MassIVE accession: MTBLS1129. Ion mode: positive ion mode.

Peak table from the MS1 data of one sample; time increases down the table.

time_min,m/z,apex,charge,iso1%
3.26,641.323,1.7e4,2,67
3.26,715.084,6.5e3,-,-
3.27,259.203,1.7e4,-,-
3.27,523.295,1.1e4,-,-
3.27,203.063,7.5e3,-,-
3.27,532.271,7.0e3,-,-
3.27,367.829,5.9e3,-,-
3.27,423.275,1.1e4,2,38
3.27,606.312,1.0e4,1,23
3.27,828.514,9.9e3,1,41
3.27,414.761,9.1e3,-,-
3.27,255.942,8.2e3,-,-
3.27,425.749,5.7e3,2,44
3.28,583.827,2.2e4,2,62
3.28,593.310,6.8e3,-,-
3.28,613.793,6.1e3,2,74
3.28,666.342,6.1e3,2,81
3.28,616.803,1.7e4,2,59
3.28,602.803,1.6e4,2,75
3.28,402.209,1.4e4,3,53
3.28,603.302,1.1e4,-,-
3.28,594.821,8.8e3,2,75
3.28,605.812,8.4e3,1,33
3.28,600.082,6.5e3,-,-
3.28,642.321,6.1e3,-,-
3.28,515.012,5.8e3,-,-
3.29,548.311,2.1e4,2,51
3.29,631.343,1.2e4,2,46
3.29,631.088,1.0e4,2,96
3.29,641.807,9.7e3,-,-
3.29,567.788,9.1e3,-,-
3.29,559.302,8.4e3,-,-
3.29,841.449,7.9e3,-,-
3.29,516.303,6.3e3,-,-
3.30,677.328,3.4e4,2,64
3.30,718.156,1.6e4,2,61
3.30,581.282,1.4e4,2,59
3.30,717.903,1.1e4,2,134
3.30,378.527,1.1e4,3,63
3.30,464.537,1.0e4,3,75
3.30,299.108,5.0e4,-,-
3.30,570.289,8.4e3,-,-
3.30,812.294,6.2e3,-,-
3.31,406.654,4.7e4,2,35
3.31,774.346,1.3e4,1,38
3.31,425.625,1.0e4,2,41
3.31,398.662,6.6e3,2,63
3.31,445.289,1.4e4,2,42
3.31,436.773,8.2e3,2,44
3.31,447.763,7.7e3,-,-
3.32,811.450,2.0e4,-,-
3.32,872.537,9.6e3,-,-
3.32,575.989,8.8e3,-,-
3.32,557.313,8.8e3,-,-
3.32,603.268,8.1e3,-,-
3.32,736.385,6.0e3,2,105
3.32,283.806,5.8e3,-,-
3.32,603.936,5.7e3,-,-
3.32,857.471,2.7e4,-,-
3.32,681.842,1.6e4,2,57
3.32,285.131,1.4e4,-,-
3.32,425.205,1.4e4,-,-
3.32,452.705,1.2e4,2,56
3.32,846.470,1.0e4,-,-
3.32,681.594,1.0e4,2,115
3.32,662.751,6.8e3,-,-
3.32,662.943,6.3e3,-,-
3.33,705.144,4.4e4,-,-
3.33,705.310,3.9e4,-,-
3.33,779.614,3.8e4,-,-
3.33,769.428,3.6e4,-,-
3.33,714.732,3.3e4,-,-
3.33,779.796,2.6e4,-,-
3.33,886.959,2.1e4,2,101
3.33,952.522,2.1e4,-,-
3.33,705.480,1.9e4,-,-
3.33,604.626,1.8e4,-,-
3.33,453.471,1.8e4,2,44
3.33,659.829,1.8e4,-,-
3.33,769.612,1.7e4,-,-
3.33,857.773,1.6e4,-,-
3.33,453.723,1.5e4,-,-
3.33,952.854,1.3e4,-,-
3.33,659.979,9.9e3,-,-
3.33,604.962,9.0e3,-,-
3.33,952.961,8.4e3,-,-
3.33,247.083,6.9e3,-,-
3.33,406.235,6.4e3,-,-
3.33,906.101,5.9e3,-,-
3.33,779.522,3.7e4,-,-
3.33,845.969,3.6e4,-,-
3.33,846.069,3.4e4,-,-
3.33,857.369,3.2e4,-,-
3.33,846.168,2.8e4,-,-
3.33,857.571,2.5e4,-,-
3.33,651.056,2.2e4,-,-
3.33,952.632,2.1e4,-,-
3.33,714.896,2.0e4,-,-
3.33,185.114,2.0e4,-,-
3.33,939.849,1.9e4,-,-
3.33,939.966,1.8e4,-,-
3.33,952.409,1.7e4,-,-
3.33,651.211,1.5e4,-,-
3.33,939.739,1.5e4,-,-
3.33,503.258,1.4e4,2,47
3.33,484.284,1.2e4,-,-
3.33,766.778,1.1e4,-,-
3.33,830.683,9.4e3,-,-
3.33,967.557,8.6e3,-,-
3.33,766.926,7.9e3,-,-
3.34,769.250,5.0e4,-,-
3.34,846.370,1.5e4,-,-
3.34,830.511,1.2e4,-,-
3.34,779.979,1.1e4,-,-
3.34,905.928,9.6e3,-,-
3.34,889.627,9.0e3,-,-
3.34,741.526,8.3e3,3,68
3.34,675.354,8.2e3,-,-
3.34,889.425,6.8e3,-,-
3.34,627.311,6.3e3,-,-
3.34,779.704,2.8e4,-,-
3.34,451.781,1.1e4,2,53
3.34,858.407,9.5e3,-,-
3.34,772.524,7.1e3,-,-
3.34,741.357,6.6e3,3,117
3.35,858.616,1.1e4,-,-
3.35,715.509,1.0e4,3,66
3.35,469.779,9.9e3,2,44
3.35,772.697,8.6e3,-,-
3.35,869.920,8.1e3,2,107
3.35,603.288,8.0e3,3,89
3.35,715.350,7.7e3,2,89
3.35,715.676,7.6e3,-,-
3.35,858.809,7.5e3,-,-
3.35,747.375,7.2e3,-,-
3.35,898.486,6.4e3,1,54
3.35,916.566,6.3e3,-,-
3.35,921.519,6.0e3,-,-
3.35,467.301,1.7e4,2,45
3.35,952.743,1.7e4,-,-
3.35,240.146,1.6e4,-,-
3.35,857.879,9.5e3,3,92
3.35,468.724,8.3e3,-,-
3.35,458.787,6.9e3,-,-
3.36,939.958,1.9e4,-,-
3.36,940.071,1.8e4,-,-
3.36,940.186,1.3e4,-,-
3.36,536.281,1.1e4,-,-
3.36,738.137,1.0e4,2,45
3.36,940.292,8.6e3,-,-
3.36,738.393,8.5e3,-,-
3.36,953.077,6.3e3,-,-
3.36,940.403,5.9e3,-,-
3.36,563.765,8.0e3,2,76
3.36,490.778,6.8e3,-,-
3.37,641.251,1.3e4,3,98
3.37,279.092,7.9e3,-,-
3.37,766.698,6.0e3,-,-
3.37,942.389,2.6e4,2,89
3.37,628.598,9.0e3,3,70
3.37,481.190,6.5e3,-,-
3.37,481.441,6.3e3,-,-
3.38,610.540,7.6e3,-,-
3.38,610.743,7.1e3,-,-
3.38,508.952,7.0e3,3,64
3.38,509.118,5.7e3,-,-
3.38,489.314,2.1e4,2,45
3.38,480.800,7.9e3,-,-
3.39,540.303,1.2e4,2,61
3.39,491.789,9.1e3,2,77
3.39,755.146,7.6e3,-,-
3.39,881.395,7.9e3,-,-
3.39,922.614,7.5e3,-,-
3.39,922.725,6.2e3,-,-
3.40,991.254,1.8e4,-,-
3.40,830.355,1.3e4,-,-
3.40,830.661,8.9e3,-,-
3.41,427.675,1.7e4,-,-
3.41,933.182,1.2e4,-,-
3.42,511.326,2.1e4,2,49
3.42,513.805,1.2e4,2,51
3.42,695.181,6.9e3,-,-
3.42,542.714,1.2e4,2,52
3.42,922.504,7.9e3,-,-
3.43,203.063,1.1e4,-,-
3.43,388.192,1.1e4,-,-
3.43,523.742,9.0e3,2,61
3.43,362.147,7.4e3,3,57
3.43,709.375,7.1e3,2,68
3.44,595.612,7.7e3,3,100
3.44,873.943,1.7e4,2,89
3.44,771.418,1.5e4,1,41
3.45,533.341,2.7e4,2,49
3.45,535.817,1.3e4,2,81
3.45,272.933,5.8e3,-,-
3.45,555.275,5.7e3,-,-
3.45,723.403,1.4e4,-,-
3.45,723.156,7.4e3,2,135
3.46,615.699,2.7e4,-,-
3.46,638.014,2.2e4,3,112
3.46,769.621,1.6e4,-,-
3.46,769.370,1.6e4,2,63
3.46,615.498,1.4e4,1,33
3.46,616.302,9.8e3,-,-
3.46,513.417,6.1e3,-,-
3.46,615.902,2.7e4,-,-
3.46,616.104,1.7e4,-,-
3.46,513.252,7.9e3,3,52
3.46,677.084,6.4e3,-,-
3.46,674.019,6.3e3,-,-
3.46,514.748,6.1e3,-,-
3.47,673.008,2.2e4,3,109
3.47,592.252,4.9e4,2,56
3.47,395.172,4.5e4,3,55
3.47,584.268,2.5e4,2,50
3.47,557.829,1.4e4,2,52
3.47,407.820,1.0e4,3,58
3.47,611.224,9.6e3,2,60
3.47,389.847,7.4e3,3,76
3.47,603.241,7.3e3,2,65
3.48,555.353,2.7e4,2,53
3.48,588.824,8.4e3,2,85
3.48,304.245,8.0e3,-,-
3.48,774.407,7.5e3,2,64
3.48,834.419,6.2e3,-,-
3.49,516.337,6.1e3,-,-
3.50,497.242,5.9e3,3,98
3.50,577.368,3.0e4,2,49
3.50,579.844,1.4e4,-,-
3.50,331.206,6.9e3,-,-
3.50,568.854,5.8e3,-,-
3.51,435.218,1.3e4,3,63
3.51,652.322,9.5e3,2,71
3.52,298.045,4.1e4,-,-
3.52,188.917,6.9e3,-,-
3.52,280.096,6.5e3,-,-
3.52,101.950,6.1e3,-,-
3.53,671.038,1.4e4,3,121
3.53,564.299,7.0e3,-,-
3.53,599.379,2.8e4,2,56
3.53,520.246,9.3e3,2,56
3.53,602.359,7.1e3,-,-
3.53,763.433,7.1e3,2,83
3.54,171.148,2.1e4,-,-
3.54,882.888,8.8e3,2,89
3.55,621.391,2.6e4,2,61
3.56,678.574,2.6e4,-,-
3.56,847.960,1.8e4,2,66
3.56,848.212,1.8e4,-,-
3.56,678.973,1.4e4,-,-
3.56,678.373,1.4e4,-,-
3.56,847.711,1.0e4,1,64
3.56,623.870,9.5e3,2,62
3.56,679.177,9.3e3,-,-
3.56,686.362,6.1e3,-,-
3.56,648.766,1.3e4,2,59
3.57,590.082,6.6e3,-,-
3.57,590.280,6.1e3,-,-
3.58,643.406,2.5e4,2,56
3.58,592.820,1.5e4,2,66
3.58,645.885,9.4e3,2,68
3.58,255.945,8.9e3,-,-
3.60,667.890,8.6e3,-,-
3.60,449.625,7.2e3,3,84
3.60,613.343,4.9e4,2,57
3.60,725.845,2.3e4,2,68
3.60,665.420,2.1e4,2,69
3.60,717.861,1.7e4,2,78
3.60,733.828,1.7e4,2,75
3.60,489.556,1.6e4,3,74
3.60,736.836,1.4e4,2,65
3.60,471.580,1.3e4,3,95
3.60,698.385,1.0e4,1,39
3.60,872.972,8.2e3,-,-
3.60,698.786,7.5e3,-,-
3.60,970.424,7.2e3,1,62
3.60,443.948,7.0e3,3,64
3.60,728.852,5.8e3,-,-
3.61,733.069,1.2e4,3,101
3.61,832.085,1.1e4,3,86
3.61,998.096,7.8e3,1,60
3.61,872.726,7.5e3,2,59
3.61,998.893,5.7e3,-,-
3.61,272.936,5.7e3,-,-
3.61,998.503,1.5e4,-,-
3.61,998.300,1.2e4,-,-
3.61,831.922,8.8e3,3,140
3.61,998.700,8.6e3,-,-
3.62,998.904,5.7e3,-,-
3.62,233.077,5.2e4,1,11
3.62,687.431,2.0e4,2,67
3.62,149.059,1.2e4,-,-
3.62,464.303,1.1e4,3,69
3.62,689.910,8.7e3,2,64
3.62,465.951,8.7e3,3,68
3.62,458.625,7.6e3,3,63
3.63,646.575,8.4e3,2,46
3.63,646.324,5.7e3,2,115
3.64,709.443,1.8e4,2,71
3.64,478.975,1.6e4,3,67
3.64,480.624,1.2e4,3,69
3.64,473.298,8.3e3,3,65
3.64,711.922,7.9e3,2,65
3.65,456.186,1.1e4,2,50
3.65,198.185,2.9e4,1,13
3.65,255.945,8.3e3,-,-
3.66,255.942,8.8e3,-,-
3.66,160.986,7.8e3,-,-
3.66,156.040,7.3e3,-,-
3.66,625.020,6.7e3,3,110
3.66,331.204,6.6e3,-,-
3.66,731.458,1.7e4,2,60
3.66,493.649,1.7e4,3,78
3.66,495.303,1.3e4,3,72
3.66,487.976,8.1e3,3,63
3.66,733.937,6.9e3,2,75
3.66,703.574,6.5e3,-,-
3.67,272.933,6.5e3,-,-
3.68,508.326,2.0e4,3,73
3.68,753.469,1.4e4,2,79
3.68,502.649,8.1e3,3,67
3.68,688.378,7.0e3,3,65
3.68,509.976,1.5e4,3,73
3.68,755.950,6.6e3,2,69
3.70,523.001,2.2e4,3,80
3.70,524.653,1.8e4,3,84
3.70,775.482,1.3e4,2,80
3.70,517.326,7.8e3,3,84
3.70,777.964,6.6e3,-,-
3.72,539.327,1.9e4,3,78
3.72,797.496,1.3e4,2,72
3.72,532.001,7.4e3,3,80
3.72,540.982,5.8e3,3,81
3.72,537.674,2.7e4,3,70
3.73,595.348,1.7e4,1,35
3.73,255.945,8.8e3,-,-
3.74,552.353,2.7e4,3,74
3.74,554.003,2.0e4,3,74
3.74,819.504,1.0e4,-,-
3.74,820.020,1.0e4,-,-
3.74,547.008,6.9e3,-,-
3.74,141.000,6.8e3,-,-
3.75,567.030,2.7e4,3,85
3.75,568.679,2.1e4,3,77
3.75,841.521,1.0e4,2,76
3.75,561.354,6.8e3,3,97
3.77,581.703,2.9e4,3,80
3.77,583.353,2.0e4,3,88
3.77,863.536,9.4e3,2,85
3.77,576.363,6.3e3,-,-
3.77,914.094,3.3e4,-,-
3.77,773.411,2.2e4,1,15
3.77,772.909,1.3e4,-,-
3.77,773.671,1.3e4,-,-
3.78,761.913,4.5e4,-,-
3.78,761.743,3.3e4,3,110
3.78,913.891,3.2e4,1,22
3.78,914.691,1.4e4,-,-
3.78,913.691,1.2e4,-,-
3.78,768.241,9.4e3,3,73
3.78,921.884,7.9e3,-,-
3.78,921.486,6.3e3,-,-
3.78,914.296,3.5e4,-,-
3.78,596.377,2.6e4,3,96
3.78,762.248,2.4e4,-,-
3.78,914.494,2.4e4,-,-
3.78,761.584,1.9e4,-,-
3.78,598.030,1.8e4,3,76
3.78,885.549,8.7e3,2,80
3.78,768.070,8.2e3,3,122
3.78,921.683,7.1e3,-,-
3.78,590.707,6.3e3,3,87
3.79,385.147,3.2e4,1,14
3.80,611.053,2.5e4,3,86
3.80,612.705,1.6e4,3,90
3.80,184.002,9.3e3,-,-
3.80,907.560,6.5e3,2,128
3.80,505.722,9.3e3,2,53
3.81,625.730,2.3e4,3,89
3.81,130.966,1.7e4,-,-
3.81,627.381,1.6e4,3,90
3.81,194.153,7.2e3,-,-
3.81,930.078,6.3e3,-,-
3.81,475.041,6.2e3,2,41
3.82,142.976,2.7e4,-,-
3.83,640.405,2.2e4,3,86
3.83,642.057,1.4e4,3,88
3.83,486.052,9.3e3,2,39
3.83,486.301,8.2e3,-,-
3.83,484.813,6.5e3,2,54
3.83,197.173,9.6e3,-,-
3.84,656.733,1.2e4,3,98
3.84,732.552,6.6e3,1,42
3.84,780.550,6.0e3,-,-
3.84,655.081,1.9e4,3,94
3.84,497.055,9.5e3,-,-
3.84,497.309,9.1e3,-,-
3.84,496.070,8.8e3,-,-
3.84,491.814,6.1e3,-,-
3.84,973.601,5.8e3,2,101
